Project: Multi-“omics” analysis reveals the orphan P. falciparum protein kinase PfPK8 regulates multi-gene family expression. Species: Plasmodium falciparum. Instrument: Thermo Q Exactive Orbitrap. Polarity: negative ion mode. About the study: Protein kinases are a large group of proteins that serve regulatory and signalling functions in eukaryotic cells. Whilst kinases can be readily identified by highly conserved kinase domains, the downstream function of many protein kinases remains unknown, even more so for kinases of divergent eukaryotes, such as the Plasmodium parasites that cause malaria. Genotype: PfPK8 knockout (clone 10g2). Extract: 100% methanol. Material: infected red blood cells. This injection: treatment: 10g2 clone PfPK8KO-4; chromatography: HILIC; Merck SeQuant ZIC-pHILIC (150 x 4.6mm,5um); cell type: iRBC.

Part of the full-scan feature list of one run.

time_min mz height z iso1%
11.14 109.004 6.7e5 - -
11.14 245.114 5.4e5 1 10
11.19 332.146 2.2e6 1 15
11.28 451.329 1.5e6 1 28
11.38 109.004 5.9e5 - -
11.42 185.093 3.3e6 1 9
11.49 215.104 2.8e6 - -
11.56 109.004 6.2e5 - -
11.59 203.083 2.2e6 1 13
11.66 175.072 7.0e5 1 7
11.74 166.054 1.1e6 1 6
11.89 211.084 1.3e6 1 9
11.91 225.099 1.1e6 1 12
11.91 205.083 6.2e5 - -
11.94 165.019 1.6e6 1 9
11.94 109.004 6.3e5 - -
11.99 96.970 5.5e5 - -
12.06 135.030 1.3e6 1 5
12.11 251.115 5.7e5 1 13
12.16 305.045 9.4e5 1 12
12.25 150.042 7.3e5 1 6
12.30 96.970 9.6e6 - -
12.32 246.058 8.6e5 - -
12.34 389.168 6.8e5 1 18
12.37 96.970 1.3e7 - -
12.37 197.808 2.4e6 - -
12.37 195.811 2.0e6 - -
12.37 199.805 1.2e6 - -
12.37 128.072 6.5e5 1 7
12.39 385.234 7.6e5 - -
12.42 179.056 2.4e6 1 7
12.42 371.219 8.3e5 - -
12.43 245.043 4.9e6 1 5
12.43 217.048 1.2e6 - -
12.43 171.078 5.4e5 - -
12.45 253.086 8.7e5 1 8
12.48 116.072 3.4e6 1 6
12.50 232.094 1.3e6 1 9
12.50 302.136 8.2e5 1 14
12.55 94.925 5.8e5 - -
12.59 197.808 1.8e6 - -
12.59 195.811 1.4e6 - -
12.59 199.805 9.6e5 - -
12.59 145.062 5.4e5 - -
12.61 330.061 1.5e6 1 11
12.63 92.928 8.0e5 - -
12.64 114.056 5.8e5 - -
12.64 112.977 5.4e5 - -
12.66 96.970 2.1e7 - -
12.66 98.967 8.4e6 1 1
12.72 321.049 3.7e6 1 12
12.72 346.056 1.1e6 - -
12.74 114.056 8.1e5 1 8
12.74 94.925 5.9e5 - -
12.75 113.989 6.5e5 - -
12.79 92.928 8.2e5 - -
12.79 229.083 6.3e5 1 12
12.79 112.994 6.3e5 - -
12.82 112.986 2.8e7 - -
12.82 325.115 6.2e6 1 14
12.82 174.986 1.0e6 1 5
12.82 275.089 7.6e5 - -
12.82 216.043 6.3e5 - -
12.83 176.056 6.1e5 1 8
12.87 376.136 3.1e6 1 16
12.87 197.808 1.0e6 - -
12.87 245.078 8.7e5 1 12
12.87 195.811 7.1e5 - -
12.87 326.065 5.4e5 1 14
12.88 713.474 3.2e6 1 40
12.93 180.067 3.4e6 1 13
12.95 487.306 4.4e6 1 28
12.99 197.808 1.7e6 - -
12.99 195.811 1.4e6 - -
12.99 199.805 8.4e5 - -
13.03 175.072 8.8e5 - -
13.12 228.099 2.5e6 1 10
13.12 318.077 5.7e5 1 13
13.14 225.161 7.0e5 - -
13.21 451.329 1.1e6 1 28
13.27 677.497 5.7e5 - -
13.31 513.329 5.4e5 - -
13.31 739.498 5.1e5 - -
13.32 328.059 5.2e5 - -
13.36 231.099 2.1e6 1 10
13.41 514.326 6.3e5 1 28
13.52 653.140 9.3e5 1 27
13.52 245.078 5.7e5 1 11
13.55 693.119 2.0e6 1 28
13.57 346.056 2.3e7 1 12
13.57 368.038 9.2e5 - -
13.57 730.177 4.8e5 1 26
13.60 383.114 2.1e6 1 17
13.67 275.089 1.8e6 1 10
13.73 166.054 7.1e5 - -
13.75 195.051 9.7e6 1 7
13.76 246.062 2.4e6 1 10
13.76 244.167 1.4e6 1 11
13.78 165.019 1.2e6 - -
13.84 231.062 1.2e6 1 9
13.86 249.055 1.2e6 - -
13.92 261.073 1.2e7 1 10
13.94 993.657 5.3e5 2 80
13.99 301.053 1.4e6 1 11
14.00 662.102 3.1e7 1 25
14.00 540.053 7.0e6 1 18
14.02 150.023 1.4e6 - -
14.03 306.105 8.6e5 - -
14.05 969.186 2.9e6 - -
14.06 488.236 9.4e5 1 30
14.08 152.535 4.3e6 2 11
14.09 306.076 1.1e8 1 12
14.09 970.189 1.3e6 - -
14.11 613.160 4.9e6 1 24
14.11 272.089 2.4e6 - -
14.13 306.039 1.3e6 - -
14.17 459.257 6.3e5 1 26
14.24 471.105 2.5e6 1 17
14.24 412.031 1.0e6 1 16
14.24 382.100 6.2e5 1 16
14.24 778.189 4.9e5 1 32
14.25 328.059 7.0e5 - -
14.32 401.015 5.2e5 1 14
14.33 130.051 1.3e6 1 6
14.33 618.158 5.5e5 1 23
14.38 118.051 2.2e6 1 5
14.38 318.096 8.9e5 1 11
14.38 314.136 5.0e5 1 16
14.41 146.033 1.7e6 1 5
14.43 203.067 1.7e6 1 9
14.43 598.382 9.0e5 1 34
14.43 403.149 8.8e5 1 18
14.43 293.099 8.8e5 1 13
14.43 185.057 7.9e5 1 9
14.43 824.551 6.2e5 1 52
14.45 146.046 9.7e7 1 6
14.45 128.035 5.1e6 1 6
14.46 102.056 1.6e6 1 5
14.48 315.082 2.3e6 - -
14.49 304.115 1.5e6 1 11
14.49 146.030 8.0e5 - -
14.49 423.030 6.9e5 1 14
14.51 247.093 5.8e6 1 10
14.53 168.028 5.9e5 - -
14.54 300.120 8.0e5 1 12
14.56 373.209 6.1e5 1 20
14.61 306.050 8.7e5 1 9
14.61 273.038 6.1e5 1 10
14.61 301.066 4.9e5 1 12
14.64 584.366 7.6e5 1 39
14.67 287.050 1.1e6 1 9
14.67 417.163 8.6e5 1 19
14.67 132.019 6.6e5 - -
14.69 154.062 6.6e6 1 7
14.69 88.040 8.3e5 - -
14.70 171.006 6.3e6 1 4
14.70 304.044 1.9e6 1 9
14.72 96.969 1.9e6 - -
14.72 115.004 6.3e5 - -
14.73 132.030 5.8e7 1 5
14.75 606.074 3.3e6 1 23
14.76 315.096 1.5e6 1 11
14.78 96.969 4.7e6 - -
14.78 302.534 6.6e5 2 19
14.80 132.044 6.0e5 - -
14.83 117.019 7.4e6 1 5
14.83 426.022 3.0e6 1 14
14.84 244.059 1.6e7 1 8
14.84 323.028 1.0e7 1 10
14.84 182.059 6.6e6 1 6
14.84 96.969 6.5e6 - -
14.84 228.064 1.3e6 1 6
14.84 152.012 5.8e5 - -
14.86 243.099 3.2e6 1 12
14.86 298.070 2.6e6 1 10
14.86 147.030 7.5e5 1 6
14.86 122.985 7.1e5 1 3
14.86 427.125 6.7e5 1 18
14.95 328.128 1.5e6 1 12
14.95 259.022 5.5e5 1 7
14.97 145.062 1.9e7 1 6
14.97 261.038 1.0e7 1 7
14.98 127.051 7.2e5 1 5
15.03 168.043 1.1e6 1 5
15.06 334.033 1.8e6 1 12
15.06 290.044 1.0e6 1 9
15.09 211.001 9.7e5 1 6
15.11 429.058 4.1e6 1 13
15.11 171.041 2.7e6 1 7
15.11 189.052 1.5e6 1 9
15.14 276.988 4.1e6 1 6
15.16 229.083 1.9e7 1 10
15.17 131.046 6.7e6 1 5
15.17 428.026 5.9e5 1 18
15.19 347.040 4.6e6 1 12
15.19 487.100 1.7e6 1 19
15.21 145.014 2.0e7 1 6
15.21 101.024 2.8e6 1 5
15.22 597.350 4.9e5 1 32
15.25 483.184 3.2e6 1 23
15.25 203.067 1.3e6 1 7
15.32 242.151 1.7e6 1 12
15.32 229.012 1.2e6 1 6
15.33 233.078 5.5e5 1 9
15.35 514.325 9.2e5 1 26
15.35 487.306 5.7e5 1 27
15.43 96.969 3.3e6 - -
15.43 219.062 9.4e5 1 8
15.43 209.070 5.1e5 1 7
15.45 246.073 7.3e5 1 8
15.45 216.928 5.4e5 - -
15.46 314.906 6.1e5 - -
15.46 326.989 5.7e5 1 7
15.48 412.883 8.4e5 - -
15.53 96.969 5.7e7 - -
15.56 96.975 1.8e6 - -
15.56 96.960 1.1e6 - -
15.56 610.800 9.3e5 - -
15.56 292.958 5.1e5 - -
15.58 512.823 1.7e6 1 8
15.58 96.963 1.5e6 - -
15.58 322.045 1.2e6 1 13
15.58 194.927 1.1e6 - -
15.58 214.049 8.0e5 1 9
15.58 98.974 7.6e5 - -
15.58 292.888 4.9e5 - -
15.61 390.900 1.0e7 1 1
15.61 415.035 1.2e6 1 10
15.61 684.831 1.1e6 - -
15.61 158.925 8.3e5 - -
15.61 782.808 6.7e5 - -
15.63 96.969 8.6e7 - -
15.63 194.946 7.0e7 1 0
15.63 292.923 3.5e7 1 1
15.63 176.936 2.7e7 1 0
15.63 488.877 4.4e6 - -
15.63 317.058 3.6e6 1 9
15.63 586.854 2.5e6 - -
15.63 414.846 1.4e6 - -
15.63 230.991 9.5e5 - -
15.63 237.091 5.2e5 - -
15.64 133.014 2.4e7 1 5
15.64 115.004 1.6e6 - -
15.64 104.035 8.3e5 - -
15.64 158.025 7.4e5 2 13
15.66 96.978 7.1e5 - -
15.66 194.971 4.8e5 - -
15.72 629.896 1.1e6 - -
15.72 433.942 9.3e5 - -
15.72 727.873 8.1e5 - -
15.74 531.919 1.4e6 1 4
15.75 770.916 7.9e5 1 8
15.77 237.989 4.5e6 1 3
15.79 140.012 1.5e7 1 2
15.79 335.966 9.4e5 1 5
15.80 672.938 9.1e5 1 8
15.80 281.031 7.1e5 1 7
15.80 574.961 5.7e5 1 8
15.80 813.958 5.4e5 1 12
15.87 346.126 6.4e5 1 15
15.98 387.010 6.7e5 1 10
16.00 565.048 7.6e6 1 17
16.01 289.033 1.2e6 1 8
16.05 505.988 5.3e5 - -
16.13 445.053 6.7e6 1 13
16.13 402.995 2.0e6 1 11
16.15 184.002 1.4e6 1 4
16.16 281.979 5.3e5 1 4
16.23 500.236 5.1e5 1 27
16.25 387.117 2.3e6 1 15
16.28 189.052 2.0e6 1 6
16.33 260.125 1.5e6 1 10
16.33 132.030 7.4e5 - -
16.35 175.036 1.8e6 1 6
16.43 362.051 2.6e6 1 11
16.48 742.069 1.1e6 1 24
16.57 372.141 1.8e6 1 18
16.57 259.022 1.2e6 1 8
16.57 232.130 5.0e5 1 11
16.60 184.986 8.9e5 - -
16.69 241.012 1.2e6 1 7
16.74 202.120 5.6e5 1 9
16.81 338.067 9.7e5 1 12
16.91 96.960 1.7e6 - -
16.91 261.073 1.1e6 1 10
16.96 179.056 1.2e6 1 7
16.98 259.022 1.6e6 1 8
16.98 549.297 1.1e6 1 27
16.99 356.989 5.1e5 1 8
17.04 96.960 2.3e6 - -
17.04 229.047 5.0e5 1 8
17.06 247.057 2.4e6 1 9
17.06 345.023 5.5e5 1 11
17.09 775.466 5.1e5 - -
17.14 611.145 3.9e6 1 28
17.14 709.115 9.8e5 1 25
17.31 96.969 1.7e6 - -
17.48 96.960 5.8e6 - -
17.51 194.928 9.2e6 - -
17.51 216.909 1.6e6 - -
17.51 196.923 8.1e5 - -
17.71 191.020 8.0e6 1 7
17.72 96.969 1.3e6 - -
17.72 354.061 1.2e6 1 13
17.82 604.070 4.8e5 1 19
18.11 422.088 5.4e5 1 18
18.57 96.960 8.7e5 - -
19.02 96.969 1.0e6 - -
19.12 96.969 9.5e5 - -
19.31 96.969 9.1e5 - -
19.36 96.969 9.7e5 - -
19.50 96.960 6.4e5 - -
19.64 96.960 6.1e5 - -
19.73 514.326 5.4e5 - -
19.76 513.329 5.1e5 - -
19.88 96.969 8.0e5 - -
19.90 96.960 6.0e5 - -
20.00 96.969 7.5e5 - -
20.08 96.960 5.9e5 - -
20.25 96.969 7.9e5 - -
20.25 96.960 5.8e5 - -
20.41 96.969 8.0e5 - -
20.52 96.960 5.6e5 - -
20.81 96.969 7.0e5 - -
20.89 96.969 6.4e5 - -
21.13 307.151 9.0e5 1 14
21.13 96.969 6.7e5 - -
21.13 96.960 5.5e5 - -
21.30 96.969 5.8e5 - -
21.39 96.969 5.9e5 - -
22.51 96.969 4.9e5 - -
22.69 145.098 3.7e6 1 7
22.79 96.969 4.9e5 - -
23.67 173.104 7.9e6 1 6
23.67 347.216 5.0e5 1 16
23.69 131.083 5.8e5 1 6
23.71 195.086 5.6e5 1 7
26.08 100.985 1.9e7 - -
26.16 462.869 4.9e5 - -
26.18 188.925 5.6e5 - -
26.20 140.978 9.1e6 - -
26.20 983.673 6.0e5 - -
26.20 228.941 5.4e5 - -
26.20 228.907 4.8e5 - -
26.21 188.939 5.6e7 - -
26.21 122.968 3.7e7 - -
26.21 144.975 1.5e7 1 2
26.21 206.950 1.4e7 1 3
26.21 272.922 2.7e6 - -
26.21 256.927 1.7e6 - -
26.21 378.886 1.7e6 - -
26.21 348.387 1.6e6 - -
26.21 356.904 9.0e5 - -
26.21 368.884 6.4e5 - -
26.21 167.961 5.3e5 - -
26.23 312.914 7.5e6 - -
26.23 930.690 3.4e6 1 12
26.23 718.761 2.7e6 1 11
26.23 295.907 1.5e6 - -
26.23 738.758 1.4e6 1 17
26.23 96.988 1.3e6 - -
26.23 1014.671 1.1e6 1 9
26.23 908.706 1.1e6 - -
26.23 802.740 6.1e5 - -
26.23 303.909 5.4e5 - -
26.24 824.725 6.3e6 1 10
26.24 314.900 2.0e6 - -
26.24 579.811 2.0e6 - -
26.24 401.369 1.3e6 - -
26.24 791.741 8.8e5 - -
26.24 295.405 7.8e5 - -
26.24 122.976 6.7e5 - -
26.24 844.724 6.4e5 - -
26.26 228.932 4.8e7 1 3
26.26 100.985 3.1e7 - -
26.26 166.957 1.8e7 - -
26.26 347.886 1.6e7 1 6
26.26 184.968 1.3e7 1 3
26.26 367.882 1.3e7 - -
26.26 440.860 1.2e7 1 6
26.26 612.796 1.0e7 1 10
26.26 506.832 9.3e6 1 6
26.26 190.955 3.3e6 - -
26.26 150.962 3.2e6 - -
26.26 189.943 1.5e6 - -
26.26 771.742 1.2e6 - -
26.26 526.829 8.8e5 - -
26.26 188.957 8.6e5 - -
26.26 190.944 7.3e5 - -
26.26 246.942 7.1e5 - -
26.26 590.815 6.6e5 - -
26.26 362.891 6.6e5 - -
26.26 877.706 6.2e5 - -
26.26 123.971 4.9e5 - -
26.28 400.868 4.2e7 1 5
26.28 294.904 3.8e7 - -
26.28 334.896 3.3e7 1 4
26.28 162.960 1.7e7 - -
26.28 268.924 5.6e6 - -
26.28 546.824 3.8e6 1 8
